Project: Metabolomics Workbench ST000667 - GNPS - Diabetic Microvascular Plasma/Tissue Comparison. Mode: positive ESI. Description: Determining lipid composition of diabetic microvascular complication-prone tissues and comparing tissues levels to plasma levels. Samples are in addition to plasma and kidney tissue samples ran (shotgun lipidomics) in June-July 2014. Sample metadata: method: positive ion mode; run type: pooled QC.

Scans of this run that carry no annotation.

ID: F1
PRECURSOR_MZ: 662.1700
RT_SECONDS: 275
 mass/charge    rel. int.
    135.0631           69
    147.0709           47
    283.0244           23
    324.3319           53
    326.9691           75
    384.9518           50
    400.9857         1000
    402.9634           22
    418.9994          106
    419.0163           22
    477.0458          151
    481.0865           56
    489.0568          965
    539.0732          112
    551.0109           28
    551.0676          122
    555.1022           87
    567.0580           32
    567.1100          120
    627.1398           20
    662.1734          415

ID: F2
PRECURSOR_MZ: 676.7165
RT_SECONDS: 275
 mass/charge    rel. int.
    303.3053           68
    304.3087           73
    321.3164          157
    322.3203          144
    338.3424         1000
    339.3463          986

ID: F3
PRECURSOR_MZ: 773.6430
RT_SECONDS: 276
 mass/charge    rel. int.
    184.0740           85
    376.2895          108
    394.3137           35
    436.3087         1000
    454.3243           55
    711.4735           29
    773.6450          543

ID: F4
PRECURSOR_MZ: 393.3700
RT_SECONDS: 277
 mass/charge    rel. int.
     59.0620           39
     67.0561          183
     79.0563           27
     81.0732           38
    109.1025          658
    114.1314           32
    128.9498           28
    149.0244          326
    150.0262          181
    167.0350           49
    195.0314           42
    267.2716           37
    267.2896           25
    271.9393           37
    272.9432           83
    289.9404           38
    375.3255           44
    376.3597           44
    393.3759         1000

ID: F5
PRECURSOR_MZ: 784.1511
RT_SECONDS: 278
 mass/charge    rel. int.
    135.0626           76
    460.9520          238
    522.9678          168
    611.0375         1000
    629.0504           25
    673.0502           46
    689.0857           48
    784.1583          304

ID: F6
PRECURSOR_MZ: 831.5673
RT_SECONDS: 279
 mass/charge    rel. int.
    184.0733           87
    195.0367           68
    219.1756          151
    231.1759          270
    331.1380            7
    337.2177           10
    443.2579           11
    460.1526           49
    516.2150           75
    572.2848           53
    618.0015            7
    619.0135           25
    628.3470            9
    637.3631            7
    711.2507            8
    711.3580           13
    711.4126            8
    725.3478            8
    727.1848            8
    740.4536            8
    743.4686            8
    758.4530           11
    769.4199           16
    771.4942           39
    772.5236            8
    773.3240            8
    773.5723            8
    796.0335           11
    796.2440           22
    796.5081           27
    813.1450            8
    813.4578            8
    813.5535           14
    814.3145           11
    814.4998            6
    831.5629         1000

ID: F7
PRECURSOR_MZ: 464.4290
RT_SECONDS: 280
 mass/charge    rel. int.
     89.0597           20
    133.0856           39
    166.9797           27
    180.9974           55
    181.9819           26
    195.1243           48
    249.0622           37
    263.0720           37
    429.2498         1000
    447.4034          469
    464.4291          178

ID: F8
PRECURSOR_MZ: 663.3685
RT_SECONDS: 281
 mass/charge    rel. int.
     59.0628           44
    135.0633           13
    184.0745           36
    185.0745            8
    327.9663           10
    385.9607           11
    389.9819            8
    399.1411            9
    400.9854           65
    401.9839          119
    419.9853            8
    420.0117            6
    462.9697           13
    464.0079            8
    469.3838           10
    477.0504           16
    478.0536           44
    489.0495           32
    490.0553          130
    539.0731            7
    540.0748           13
    540.0940            8
    551.0682           11
    552.0490           15
    552.0751           28
    555.1094           18
    556.0801            8
    556.1035           23
    556.1265            7
    568.0977           33
    603.3670           10
    605.3156           75
    628.1598            9
    646.1586           11
    661.2698            7
    663.3671         1000

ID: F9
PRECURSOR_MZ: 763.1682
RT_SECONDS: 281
 mass/charge    rel. int.
     59.0635          182
    147.0658           12
    223.0708           10
    224.0699           26
    281.0559           22
    341.0170           24
    355.0616           51
    356.0668           12
    356.0821           12
    400.9853           46
    401.9908           13
    415.0334           20
    419.9718           13
    429.0953           24
    431.0678           20
    432.0661           27
    475.2929           29
    476.0122           29
    489.0521           14
    490.0552           58
    506.0938           22
    516.8050           22
    534.8514           30
    563.0732           23
    564.0720           95
    568.4661           31
    579.1091           14
    580.1055          103
    580.1293           24
    596.8226           28
    681.1650           17
    703.3136           35
    703.4222           17
    712.1146          107
    728.1467          175
    763.1711         1000

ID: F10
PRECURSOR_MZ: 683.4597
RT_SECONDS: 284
 mass/charge    rel. int.
     59.0625          110
    195.0360           31
    223.0506           27
    271.2040           32
    272.2090           25
    279.1136           21
    336.1829           31
    454.1243           36
    455.1282           40
    460.4540           20
    500.4436          414
    509.1856           57
    510.1866          136
    511.1898          173
    566.2457           72
    567.2473          142
    588.0301           24
    610.2761           27
    621.3041           49
    622.3155          210
    623.3136         1000
    624.4359          700
    625.4312           23
    650.0565           29
    666.3395           40
    681.3118           41

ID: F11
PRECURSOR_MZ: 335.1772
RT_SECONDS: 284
 mass/charge    rel. int.
     56.9014           12
     57.0726           70
    131.0858           24
    142.0783           25
    149.1022           26
    159.0804           66
    193.0439           29
    197.1317           30
    205.0376           23
    213.1588           31
    213.1759            8
    215.1468          109
    223.0524           95
    225.0724            8
    234.9563            8
    243.1734          234
    256.1790           89
    256.9650            9
    257.1799           26
    265.1306           48
    271.2067          312
    279.1143          148
    279.1268           40
    283.1492          135
    295.1422           55
    335.1766         1000

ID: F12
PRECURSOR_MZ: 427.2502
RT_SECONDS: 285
 mass/charge    rel. int.
    164.9812           61
    164.9921          138
    178.9992          256
    194.9935           27
    219.0347           14
    247.0647           61
    261.0807           47
    265.0820          127
    367.0386           37
    409.3571           59
    427.2538         1000
